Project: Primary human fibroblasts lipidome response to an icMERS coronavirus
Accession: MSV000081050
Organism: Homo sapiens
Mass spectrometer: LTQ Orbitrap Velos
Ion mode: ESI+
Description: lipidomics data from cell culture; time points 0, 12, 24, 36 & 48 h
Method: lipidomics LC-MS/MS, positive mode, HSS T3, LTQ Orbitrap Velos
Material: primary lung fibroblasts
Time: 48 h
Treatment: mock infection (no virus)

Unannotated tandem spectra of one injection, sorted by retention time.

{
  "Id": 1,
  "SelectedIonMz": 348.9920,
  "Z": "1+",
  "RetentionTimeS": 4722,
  "msms": [[106.0200, 45], [109.1054, 47], [222.9779, 72], [276.0302, 58], [283.2419, 50], [288.9838, 100], [319.1658, 52]]
}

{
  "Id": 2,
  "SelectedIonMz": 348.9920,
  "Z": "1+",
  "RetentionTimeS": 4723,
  "msms": [[121.1100, 12], [149.0429, 18], [179.0890, 10], [229.2089, 8], [232.0871, 9], [247.2072, 30], [250.1110, 13], [289.1874, 16], [291.2152, 28], [303.2159, 9], [321.2361, 9], [330.3339, 14], [331.3256, 100], [332.1865, 23]]
}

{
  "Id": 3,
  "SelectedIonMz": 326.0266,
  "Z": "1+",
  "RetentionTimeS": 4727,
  "msms": [[168.2047, 3], [183.1457, 3], [226.2873, 3], [264.9096, 8], [266.0693, 100], [266.9855, 52], [268.1208, 8], [282.1904, 4], [290.2605, 3], [307.2469, 12], [308.2429, 27], [309.2005, 11]]
}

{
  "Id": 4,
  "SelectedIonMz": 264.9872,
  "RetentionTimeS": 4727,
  "msms": [[207.0034, 3], [221.9928, 8], [222.9768, 100], [223.9780, 67], [224.9788, 29], [247.9713, 3], [264.9867, 69]]
}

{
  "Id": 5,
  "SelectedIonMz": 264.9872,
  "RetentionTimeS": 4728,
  "msms": [[101.1135, 9], [123.0540, 16], [132.1136, 67], [133.0999, 72], [154.9667, 8], [180.9828, 36], [193.0742, 12], [204.1497, 14], [205.0937, 22], [207.1125, 41], [221.1535, 10], [223.1350, 17], [247.1613, 100], [248.1567, 8]]
}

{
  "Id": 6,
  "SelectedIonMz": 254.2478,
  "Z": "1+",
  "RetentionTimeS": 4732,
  "msms": [[155.1377, 18], [164.2134, 44], [168.1625, 41], [169.0637, 25], [194.1406, 32], [195.1441, 38], [196.1680, 26], [208.1261, 21], [212.0396, 25], [218.0937, 25], [219.1302, 14], [222.2205, 12], [236.1765, 100], [237.1788, 68]]
}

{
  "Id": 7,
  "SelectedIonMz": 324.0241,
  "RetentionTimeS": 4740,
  "msms": [[179.0259, 8], [180.0399, 8], [181.0114, 8], [210.2407, 11], [235.1028, 8], [263.2357, 11], [264.0926, 83], [265.0380, 100], [266.0936, 27], [280.2537, 6], [282.1676, 8], [305.2416, 24], [306.3256, 53], [307.3557, 20]]
}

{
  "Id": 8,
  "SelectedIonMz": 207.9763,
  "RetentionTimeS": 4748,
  "msms": [[166.1593, 3], [206.1917, 3], [207.9763, 100]]
}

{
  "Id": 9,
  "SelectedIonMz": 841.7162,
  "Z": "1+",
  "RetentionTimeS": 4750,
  "msms": [[184.0171, 100], [717.8085, 8], [756.5953, 19], [781.8343, 6], [782.8103, 30], [783.7046, 11], [794.7300, 2], [806.0800, 3], [823.2556, 3], [823.9080, 38], [824.8136, 5]]
}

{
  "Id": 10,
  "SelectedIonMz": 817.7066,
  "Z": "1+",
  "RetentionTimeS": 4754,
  "msms": [[184.0000, 100], [185.0177, 19], [185.9752, 8], [799.7577, 23], [800.7981, 2]]
}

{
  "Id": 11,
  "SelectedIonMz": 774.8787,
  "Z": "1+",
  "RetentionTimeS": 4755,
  "msms": [[184.0735, 13], [774.8781, 100]]
}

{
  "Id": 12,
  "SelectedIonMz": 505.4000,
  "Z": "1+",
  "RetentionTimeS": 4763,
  "msms": [[347.1900, 8], [361.3455, 8], [393.4365, 13], [417.3565, 11], [421.4364, 9], [445.3928, 31], [446.1620, 13], [447.4133, 38], [461.2274, 16], [469.5379, 11], [470.2308, 8], [487.5028, 100], [488.5162, 23], [497.1272, 19]]
}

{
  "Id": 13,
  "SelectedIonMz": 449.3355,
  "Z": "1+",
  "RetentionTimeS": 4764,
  "msms": [[99.0339, 15], [141.0862, 52], [142.1791, 43], [143.1208, 14], [290.2241, 61], [291.2879, 72], [307.3845, 10], [308.2598, 17], [309.3173, 23], [389.3076, 24], [390.2943, 9], [391.2514, 48], [406.3285, 10], [431.4463, 100]]
}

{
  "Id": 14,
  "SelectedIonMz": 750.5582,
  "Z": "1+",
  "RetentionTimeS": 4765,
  "msms": [[183.9825, 83], [185.0529, 17], [361.3604, 13], [364.2356, 87], [387.2993, 39], [390.3269, 95], [392.3574, 19], [596.8033, 15], [626.7187, 100], [627.7018, 14], [690.6204, 13], [707.6411, 14], [732.7104, 76], [733.8726, 15]]
}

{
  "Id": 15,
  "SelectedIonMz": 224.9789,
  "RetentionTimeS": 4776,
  "msms": [[109.1014, 5], [123.1101, 5], [137.1062, 4], [139.9729, 5], [141.1183, 5], [165.1740, 9], [168.1312, 5], [169.0164, 5], [179.0922, 100], [181.1408, 4], [183.1031, 16], [183.9492, 16], [197.2292, 11], [207.1801, 74]]
}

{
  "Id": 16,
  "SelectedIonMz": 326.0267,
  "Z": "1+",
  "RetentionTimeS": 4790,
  "msms": [[98.0671, 2], [209.2144, 3], [222.1316, 3], [239.2946, 4], [251.1302, 3], [265.1400, 6], [266.0953, 100], [267.0802, 43], [283.1552, 2], [284.1413, 3], [289.2427, 3], [290.3532, 6], [308.2678, 15], [309.2938, 7]]
}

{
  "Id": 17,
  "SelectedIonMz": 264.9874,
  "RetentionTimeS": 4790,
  "msms": [[207.0035, 3], [221.9931, 8], [222.9770, 100], [223.9782, 66], [224.9790, 26], [247.9721, 3], [264.9870, 69]]
}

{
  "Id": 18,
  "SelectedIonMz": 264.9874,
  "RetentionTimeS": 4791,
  "msms": [[133.1436, 85], [134.1666, 18], [135.1522, 8], [137.1290, 13], [149.0603, 9], [177.1863, 9], [181.0072, 9], [207.1638, 24], [209.1093, 14], [223.1881, 16], [233.0202, 8], [237.1720, 12], [246.2920, 21], [247.1550, 100]]
}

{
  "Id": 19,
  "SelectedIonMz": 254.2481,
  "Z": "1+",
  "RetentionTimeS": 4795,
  "msms": [[86.1195, 44], [100.0374, 56], [150.1498, 18], [151.8992, 17], [164.1421, 15], [166.1836, 15], [168.1819, 79], [194.1656, 40], [197.1193, 14], [208.1355, 59], [212.0885, 20], [225.9757, 29], [236.1989, 100], [237.1927, 76]]
}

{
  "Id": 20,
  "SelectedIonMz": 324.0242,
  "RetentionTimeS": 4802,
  "msms": [[138.9931, 5], [164.0391, 7], [179.0603, 15], [180.0669, 10], [222.2067, 7], [253.1722, 5], [263.2322, 14], [264.0229, 100], [264.9871, 67], [266.0278, 24], [282.0707, 11], [305.2806, 21], [306.3272, 52], [307.2397, 12]]
}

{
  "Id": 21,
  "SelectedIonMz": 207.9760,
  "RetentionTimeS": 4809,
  "msms": [[206.9754, 3], [207.1477, 2], [207.1642, 1], [207.1820, 4], [207.1978, 4], [207.9762, 24], [208.0741, 1], [208.0962, 2], [208.1352, 3], [208.1695, 47], [208.2058, 100], [208.2368, 1], [208.2462, 1], [208.2646, 1]]
}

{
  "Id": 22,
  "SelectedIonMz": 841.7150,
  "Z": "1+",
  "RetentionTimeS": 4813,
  "msms": [[184.0157, 100], [577.5274, 3], [656.7116, 3], [667.3505, 3], [685.3546, 2], [717.8329, 7], [756.7193, 19], [781.0992, 3], [781.8596, 6], [782.7641, 25], [783.8689, 7], [805.8559, 2], [823.8965, 35], [824.7852, 3]]
}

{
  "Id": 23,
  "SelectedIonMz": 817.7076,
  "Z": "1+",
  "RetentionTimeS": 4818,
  "msms": [[184.0160, 100], [184.9872, 20], [186.0220, 8], [758.7809, 2], [799.7917, 29]]
}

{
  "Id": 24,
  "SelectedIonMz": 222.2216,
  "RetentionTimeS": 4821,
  "msms": [[138.0218, 1], [161.9291, 1], [162.0578, 1], [162.9247, 5], [164.9577, 5], [180.0687, 2], [204.1383, 2], [205.9728, 1], [222.2216, 100]]
}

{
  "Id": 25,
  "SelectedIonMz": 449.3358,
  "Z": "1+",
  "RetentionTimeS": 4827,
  "msms": [[85.0999, 27], [99.0361, 16], [141.0573, 57], [142.0661, 53], [143.1306, 11], [289.2276, 22], [290.1585, 42], [291.1669, 63], [309.2668, 23], [389.2543, 31], [390.0854, 12], [391.2013, 45], [431.3821, 100], [433.1838, 13]]
}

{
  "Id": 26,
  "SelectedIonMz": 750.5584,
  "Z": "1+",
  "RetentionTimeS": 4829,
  "msms": [[184.0573, 65], [361.3287, 29], [364.2082, 87], [387.3641, 18], [390.3395, 76], [392.4178, 16], [610.0490, 18], [626.7460, 100], [627.7463, 16], [692.5925, 21], [707.7272, 20], [715.4986, 19], [732.7635, 26], [733.7841, 21]]
}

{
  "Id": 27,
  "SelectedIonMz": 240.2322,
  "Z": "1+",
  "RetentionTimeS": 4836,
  "msms": [[86.1108, 66], [99.9612, 43], [136.1300, 12], [141.0294, 11], [150.0350, 13], [166.1389, 16], [179.9879, 56], [180.9761, 100], [181.9949, 85], [194.1735, 26], [198.1227, 13], [207.2422, 14], [222.1420, 61], [223.0861, 37]]
}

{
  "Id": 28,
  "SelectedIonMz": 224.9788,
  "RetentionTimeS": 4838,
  "msms": [[127.0626, 4], [153.0637, 4], [165.0946, 23], [168.1405, 14], [178.1509, 5], [179.0357, 100], [180.1458, 5], [181.9569, 3], [182.9940, 16], [183.9656, 21], [189.1106, 6], [197.2125, 13], [207.1008, 67], [208.1626, 8]]
}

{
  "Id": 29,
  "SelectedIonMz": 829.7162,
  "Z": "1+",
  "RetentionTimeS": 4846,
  "msms": [[184.0128, 100], [646.6750, 2], [771.7985, 4], [811.8535, 35], [812.8070, 2]]
}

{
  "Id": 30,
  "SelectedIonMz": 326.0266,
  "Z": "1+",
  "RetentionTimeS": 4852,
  "msms": [[195.7918, 3], [227.1724, 2], [251.2004, 3], [265.0157, 2], [265.9786, 100], [267.0041, 37], [268.0881, 9], [282.2002, 2], [284.2006, 8], [289.9753, 3], [291.1624, 3], [307.2750, 7], [308.2620, 11], [309.3057, 9]]
}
